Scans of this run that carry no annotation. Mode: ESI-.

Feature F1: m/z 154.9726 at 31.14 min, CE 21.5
58.9900 0.12 / 60.9856 0.25 / 68.9943 0.17 / 101.0368 0.03 / 111.0436 0.03 / 111.0802 0.03 / 112.9843 1.00 / 154.9725 0.02

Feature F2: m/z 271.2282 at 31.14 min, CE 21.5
68.9942 0.04 / 71.0608 0.09 / 71.0653 0.03 / 112.9843 1.00 / 175.1091 0.02 / 177.8443 0.08 / 226.9789 0.03 / 271.2280 0.94

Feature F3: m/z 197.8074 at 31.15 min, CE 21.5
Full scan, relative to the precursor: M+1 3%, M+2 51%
61.9868 0.01 / 70.0538 0.02 / 101.9793 0.01 / 103.9751 0.04 / 112.9842 0.04 / 160.8411 0.10 / 162.8381 0.26 / 197.8073 1.00

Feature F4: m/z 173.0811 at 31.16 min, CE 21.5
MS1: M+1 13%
59.0123 0.09 / 59.0623 0.02 / 78.0583 0.03 / 78.9530 0.04 / 99.9245 0.03 / 103.0761 0.02 / 111.0801 0.52 / 112.9843 0.09 / 116.9273 0.04 / 127.1114 0.07 / 128.8798 0.03 / 129.0544 0.04 / 129.0910 0.05 / 129.8776 0.04 / 155.0700 0.03 / 156.8942 0.03 / 173.0810 1.00

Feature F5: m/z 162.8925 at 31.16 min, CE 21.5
71.0122 0.02 / 91.0207 0.02 / 118.9914 0.06 / 119.0491 0.05 / 162.8926 1.00

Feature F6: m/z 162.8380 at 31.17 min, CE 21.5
71.0125 0.03 / 91.0208 0.03 / 114.9303 0.02 / 118.9915 0.07 / 119.0492 0.09 / 162.8382 1.00

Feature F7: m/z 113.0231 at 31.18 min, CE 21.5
59.0488 0.02 / 68.9943 1.00

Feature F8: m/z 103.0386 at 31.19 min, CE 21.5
57.0331 1.00 / 59.0487 0.25 / 61.9867 0.06 / 100.9250 0.06 / 103.0386 0.28

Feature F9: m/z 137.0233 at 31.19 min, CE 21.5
79.9678 0.07 / 93.0332 1.00 / 93.0444 0.21 / 108.0203 0.25 / 137.0232 0.95

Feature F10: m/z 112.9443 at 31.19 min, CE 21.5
59.0487 0.02 / 68.9942 1.00

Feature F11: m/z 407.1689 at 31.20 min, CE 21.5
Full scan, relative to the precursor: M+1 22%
52.9672 0.02 / 68.9945 0.06 / 112.9842 1.00 / 196.2411 0.04 / 240.7429 0.03 / 266.3247 0.04

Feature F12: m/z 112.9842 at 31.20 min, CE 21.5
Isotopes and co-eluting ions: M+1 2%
59.0487 0.02 / 68.9943 1.00 / 112.9842 0.09

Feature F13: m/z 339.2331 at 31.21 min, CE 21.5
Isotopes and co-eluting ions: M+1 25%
163.1116 0.04 / 339.2330 1.00

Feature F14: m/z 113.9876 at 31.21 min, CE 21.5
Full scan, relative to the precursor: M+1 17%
57.0329 0.04 / 59.0486 0.06 / 68.9943 1.00 / 69.0285 0.06 / 69.0326 0.30 / 69.9976 0.86 / 97.9299 0.03 / 113.9876 0.15

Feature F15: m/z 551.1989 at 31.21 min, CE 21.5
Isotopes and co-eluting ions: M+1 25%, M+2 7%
68.9942 0.10 / 112.9842 1.00

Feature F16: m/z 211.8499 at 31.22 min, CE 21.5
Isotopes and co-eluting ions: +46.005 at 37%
112.9845 0.02 / 118.9227 0.03 / 167.1065 0.04 / 179.8584 1.00 / 180.8585 0.53 / 211.8489 0.14

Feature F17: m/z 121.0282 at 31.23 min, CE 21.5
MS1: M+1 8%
70.1693 0.03 / 70.1734 0.12 / 73.6029 0.01 / 94.0283 0.04 / 109.3602 0.02 / 121.0282 1.00

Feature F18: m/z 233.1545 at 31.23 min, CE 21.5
83.0485 0.02 / 100.9245 0.02 / 105.1119 0.01 / 112.9842 0.11 / 120.0807 0.01 / 137.0032 0.02 / 138.9989 0.27 / 145.9227 0.01 / 157.8842 0.03 / 158.8836 0.02 / 159.0656 0.02 / 159.8928 0.06 / 175.9394 0.01 / 176.9411 0.02 / 187.9394 0.01 / 188.9423 0.07 / 189.9399 0.02 / 200.8649 0.04 / 200.9394 0.14 / 201.8645 0.02 / 201.9403 0.12 / 233.1517 1.00

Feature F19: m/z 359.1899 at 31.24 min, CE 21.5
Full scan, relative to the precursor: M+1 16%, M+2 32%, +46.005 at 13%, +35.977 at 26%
112.9844 0.58 / 233.1659 1.00 / 268.7859 0.27 / 295.1825 0.47 / 341.7321 0.23 / 359.1857 0.68

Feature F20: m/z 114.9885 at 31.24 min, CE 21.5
68.9943 1.00 / 71.0123 0.09 / 97.9300 0.14 / 99.9244 0.61 / 114.9883 0.12

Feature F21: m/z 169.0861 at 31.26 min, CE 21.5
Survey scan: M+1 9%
71.0486 0.07 / 73.9920 0.03 / 97.0642 0.08 / 103.8980 0.03 / 125.0593 0.10 / 125.0960 1.00 / 134.8930 0.05 / 169.0863 0.37

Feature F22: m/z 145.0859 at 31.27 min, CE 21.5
80.9540 0.03 / 82.0927 0.02 / 83.0487 0.25 / 99.0800 0.09 / 99.9245 0.04 / 100.9322 0.40 / 101.0593 0.23 / 101.9323 0.05 / 115.9194 1.00 / 116.9195 0.09 / 116.9272 0.06 / 130.9010 0.02 / 145.0859 0.16

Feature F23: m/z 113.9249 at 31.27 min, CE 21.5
57.0330 0.04 / 59.0487 0.06 / 68.9942 1.00 / 69.9976 0.85 / 113.9249 0.20

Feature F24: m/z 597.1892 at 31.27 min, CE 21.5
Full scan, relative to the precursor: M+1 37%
61.9270 0.04 / 91.0206 0.04 / 97.0579 0.03 / 100.9321 0.21 / 112.9842 0.15 / 115.9194 0.44 / 158.9745 1.00 / 181.8404 0.04 / 244.9088 0.05 / 309.9012 0.08 / 310.9023 0.07 / 385.7919 0.05

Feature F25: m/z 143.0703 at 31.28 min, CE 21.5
52.9821 0.39 / 61.9868 0.61 / 113.9244 1.00 / 143.0706 0.73

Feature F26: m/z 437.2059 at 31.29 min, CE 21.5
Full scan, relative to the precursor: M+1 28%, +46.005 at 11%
68.9942 0.09 / 69.9110 0.07 / 112.9842 1.00

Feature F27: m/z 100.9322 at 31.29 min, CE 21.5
57.0329 0.02 / 100.9322 1.00

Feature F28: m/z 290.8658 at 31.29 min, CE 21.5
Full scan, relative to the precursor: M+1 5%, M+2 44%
164.8880 0.11 / 258.8757 1.00 / 258.9038 0.02 / 290.8660 0.04

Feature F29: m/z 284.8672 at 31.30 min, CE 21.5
112.9841 0.07 / 158.8888 0.10 / 252.8770 1.00 / 284.8653 0.03

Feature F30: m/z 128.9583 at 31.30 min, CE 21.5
69.0669 1.00 / 74.8985 0.04 / 85.0280 0.20 / 101.0225 0.07

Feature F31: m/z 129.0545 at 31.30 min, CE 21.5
85.0281 1.00 / 101.0230 0.37 / 129.0542 0.16

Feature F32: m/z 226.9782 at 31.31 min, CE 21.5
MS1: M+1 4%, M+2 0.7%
68.9942 0.08 / 112.9842 1.00

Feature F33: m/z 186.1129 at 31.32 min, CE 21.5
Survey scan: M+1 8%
70.0471 0.18 / 84.0878 0.02 / 94.0320 0.02 / 96.9909 0.02 / 99.9242 0.03 / 125.0959 0.60 / 138.0981 0.02 / 140.0694 0.02 / 142.0938 0.02 / 142.8968 0.09 / 158.8925 0.14 / 162.9247 0.02 / 168.1025 0.02 / 169.0855 0.02 / 186.1127 1.00

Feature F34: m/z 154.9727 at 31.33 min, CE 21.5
58.9899 0.11 / 60.9856 0.26 / 68.9942 0.17 / 83.0489 0.03 / 101.0371 0.02 / 111.0439 0.03 / 111.0805 0.04 / 112.9842 1.00 / 154.9736 0.03

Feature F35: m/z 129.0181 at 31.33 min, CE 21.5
55.9658 0.20 / 85.0280 1.00 / 101.0230 0.51 / 129.0179 0.48

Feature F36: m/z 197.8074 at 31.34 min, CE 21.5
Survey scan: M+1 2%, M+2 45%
61.9868 0.01 / 101.9794 0.01 / 103.9751 0.05 / 112.9843 0.03 / 160.8410 0.10 / 162.8381 0.26 / 197.8073 1.00

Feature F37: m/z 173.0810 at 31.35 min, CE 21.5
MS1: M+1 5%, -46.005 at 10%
59.0123 0.08 / 76.9575 0.05 / 78.9531 0.07 / 104.9528 0.03 / 111.0802 0.52 / 112.9841 0.14 / 115.9198 0.04 / 127.1120 0.03 / 129.0545 0.04 / 129.0903 0.05 / 129.8778 0.05 / 173.0811 1.00

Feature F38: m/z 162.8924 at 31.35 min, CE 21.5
91.0207 0.02 / 93.0332 0.02 / 118.9915 0.05 / 119.0489 0.08 / 135.0075 0.02 / 162.8926 1.00

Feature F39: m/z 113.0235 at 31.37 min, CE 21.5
68.9942 1.00

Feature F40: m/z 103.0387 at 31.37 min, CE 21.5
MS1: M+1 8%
57.0331 1.00 / 59.0122 0.08 / 59.0487 0.27 / 103.0387 0.21

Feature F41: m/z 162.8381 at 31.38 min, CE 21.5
69.9060 0.08 / 69.9102 0.22 / 79.9703 0.03 / 91.0209 0.03 / 99.9998 0.03 / 118.9915 0.07 / 119.0490 0.11 / 162.8383 1.00

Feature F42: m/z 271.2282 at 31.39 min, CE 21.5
59.0121 0.03 / 68.9942 0.04 / 112.9842 1.00 / 177.8443 0.08 / 226.9779 0.04 / 271.2281 0.92

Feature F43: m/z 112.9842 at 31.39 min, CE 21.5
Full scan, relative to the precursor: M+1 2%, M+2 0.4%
59.0487 0.02 / 68.9942 1.00 / 112.9842 0.10

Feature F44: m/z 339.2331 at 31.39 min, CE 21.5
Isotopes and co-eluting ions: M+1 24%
163.1116 0.04 / 339.2330 1.00

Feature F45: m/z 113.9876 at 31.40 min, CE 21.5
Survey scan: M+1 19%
57.0331 0.04 / 59.0486 0.06 / 68.9942 1.00 / 69.0309 0.30 / 69.0351 0.04 / 69.9976 0.93 / 97.9298 0.02 / 113.9875 0.19

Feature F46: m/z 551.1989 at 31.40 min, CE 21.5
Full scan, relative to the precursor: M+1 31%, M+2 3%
68.9942 0.10 / 112.9842 1.00

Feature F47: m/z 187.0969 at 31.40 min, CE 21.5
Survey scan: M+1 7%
59.0122 0.02 / 99.9242 0.06 / 99.9304 0.01 / 112.9837 0.02 / 115.9193 0.05 / 116.9269 0.03 / 125.0959 0.46 / 126.0994 0.03 / 141.1273 0.02 / 142.8966 0.10 / 142.9434 0.02 / 143.0706 0.02 / 143.1068 0.02 / 143.8977 0.10 / 158.8920 0.13 / 159.8926 0.18 / 169.0863 0.02 / 187.0969 1.00

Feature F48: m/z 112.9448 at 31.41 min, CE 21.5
59.0488 0.02 / 68.9943 1.00

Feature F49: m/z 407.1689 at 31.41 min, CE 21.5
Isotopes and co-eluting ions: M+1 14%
68.9943 0.07 / 83.9322 0.04 / 112.9843 1.00 / 179.0903 0.03 / 192.9351 0.03 / 348.4252 0.03

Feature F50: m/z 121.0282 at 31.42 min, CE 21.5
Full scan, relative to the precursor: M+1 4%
61.9869 0.03 / 94.0282 0.05 / 121.0282 1.00

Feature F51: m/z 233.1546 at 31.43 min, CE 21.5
83.0491 0.02 / 100.9241 0.02 / 112.9841 0.11 / 115.9197 0.01 / 138.9989 0.29 / 144.9510 0.02 / 157.8841 0.03 / 158.8921 0.04 / 159.0655 0.01 / 159.8933 0.05 / 176.9409 0.02 / 180.0402 0.01 / 188.9416 0.07 / 200.8661 0.04 / 200.9396 0.15 / 201.8643 0.02 / 201.9399 0.14 / 233.1551 1.00

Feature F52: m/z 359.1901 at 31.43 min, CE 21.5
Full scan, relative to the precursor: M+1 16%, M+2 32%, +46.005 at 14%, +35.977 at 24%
70.9634 0.25 / 80.0854 0.20 / 112.0737 0.22 / 112.9843 0.56 / 169.1441 0.23 / 200.8504 0.29 / 205.8247 0.24 / 233.1654 1.00 / 263.9124 0.24 / 295.1823 0.43 / 333.1557 0.23 / 344.0711 0.26

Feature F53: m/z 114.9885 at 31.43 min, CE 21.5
52.9859 0.04 / 68.9942 1.00 / 69.9975 0.05 / 71.0123 0.10 / 71.0487 0.05 / 75.1078 0.04 / 97.9300 0.11 / 99.9242 0.49 / 114.9886 0.06

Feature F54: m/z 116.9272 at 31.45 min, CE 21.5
71.0488 0.01 / 73.0280 0.03 / 99.9243 0.10 / 100.9244 0.01 / 116.9272 1.00

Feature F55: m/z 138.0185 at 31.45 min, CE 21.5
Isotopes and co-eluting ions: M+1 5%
96.9587 0.02 / 108.0204 0.12 / 111.0071 0.03 / 112.8937 0.01 / 138.0185 1.00

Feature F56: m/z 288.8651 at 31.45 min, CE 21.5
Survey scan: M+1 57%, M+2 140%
162.8872 0.11 / 256.8750 1.00

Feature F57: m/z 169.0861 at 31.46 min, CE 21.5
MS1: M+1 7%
71.0123 0.03 / 71.0486 0.06 / 71.0959 0.03 / 77.9178 0.03 / 97.0645 0.07 / 125.0593 0.11 / 125.0959 1.00 / 169.0862 0.40

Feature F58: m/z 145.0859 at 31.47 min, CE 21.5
83.0488 0.19 / 99.0802 0.14 / 99.9245 0.07 / 100.9322 0.32 / 101.0594 0.24 / 101.9322 0.04 / 115.9193 1.00 / 116.9193 0.11 / 116.9269 0.04 / 116.9408 0.03 / 145.0857 0.18

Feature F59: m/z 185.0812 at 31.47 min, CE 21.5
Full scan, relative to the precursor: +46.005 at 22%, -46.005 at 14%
77.8842 0.06 / 97.0641 0.06 / 123.0803 0.13 / 125.0959 0.24 / 140.8987 0.73 / 141.0911 0.65 / 156.8939 1.00 / 185.0810 0.54

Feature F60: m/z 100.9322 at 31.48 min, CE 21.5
53.9273 0.02 / 57.0330 0.02 / 67.0288 0.02 / 100.9322 1.00

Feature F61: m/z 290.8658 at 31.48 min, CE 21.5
164.8882 0.10 / 258.8758 1.00 / 290.8656 0.02

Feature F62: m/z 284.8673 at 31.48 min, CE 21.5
69.0679 0.41 / 112.9842 0.11 / 158.8893 0.08 / 252.8771 1.00 / 284.8674 0.04

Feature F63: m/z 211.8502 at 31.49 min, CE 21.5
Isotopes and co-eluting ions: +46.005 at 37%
68.9753 0.30 / 68.9795 0.12 / 118.9227 0.03 / 167.1070 0.04 / 179.8585 1.00 / 180.8586 0.46 / 211.8484 0.17

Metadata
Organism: Solanum lycopersicum
Mass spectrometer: Thermo Q Exactive Plus Orbitrap
Study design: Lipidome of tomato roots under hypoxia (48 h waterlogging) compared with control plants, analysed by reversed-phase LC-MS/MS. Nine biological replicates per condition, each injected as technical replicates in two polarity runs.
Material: roots
Treatment: hypoxia (48 h waterlogging)
Strain: Moneymaker
Extract: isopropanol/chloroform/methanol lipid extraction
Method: C30 reversed phase, negative mode
Study: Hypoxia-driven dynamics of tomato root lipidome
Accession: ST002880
